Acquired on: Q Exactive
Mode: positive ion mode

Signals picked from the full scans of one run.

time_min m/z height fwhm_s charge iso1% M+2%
4.32 309.227 8.0e4 7 - - -
4.34 475.050 5.8e5 34 1 18 -
4.34 424.089 5.2e5 50 - - -
4.34 166.082 2.8e5 6 - - -
4.34 467.132 2.4e5 18 - - -
4.34 454.099 2.4e5 33 - - -
4.34 215.139 2.4e5 37 - - -
4.34 450.140 1.9e5 24 - - -
4.34 491.024 1.9e5 35 - - -
4.34 474.053 1.8e5 31 - - -
4.34 202.107 1.7e5 44 - - -
4.34 261.000 1.6e5 33 - - -
4.34 512.142 1.3e5 43 - - -
4.34 508.195 1.3e5 19 - - -
4.34 301.103 1.2e5 37 - - -
4.34 193.083 1.1e5 10 - - -
4.34 188.075 7.1e4 18 - - -
4.36 511.121 4.9e5 24 1 28 -
4.36 241.154 4.5e5 31 - - -
4.36 306.129 2.6e5 41 - - -
4.36 431.060 2.1e5 27 - - -
4.36 773.586 1.9e5 50 - - -
4.36 556.131 1.5e5 16 - - -
4.36 600.121 1.4e5 28 - - -
4.36 231.134 1.4e5 30 - - -
4.36 423.092 1.3e5 36 - - -
4.36 527.153 1.3e5 22 - - -
4.36 227.085 1.3e5 28 - - -
4.36 692.557 1.2e5 64 - - -
4.36 229.082 1.1e5 64 - - -
4.36 510.161 1.1e5 33 - - -
4.36 776.641 1.1e5 27 - - -
4.36 491.081 1.0e5 16 - - -
4.39 176.110 2.7e5 9 - - -
4.39 529.169 2.5e5 37 - - -
4.39 745.592 2.0e5 64 - - -
4.39 189.039 1.9e5 65 - - -
4.39 311.037 1.8e5 41 - - -
4.39 180.080 1.5e5 10 - - -
4.39 858.597 1.3e5 58 - - -
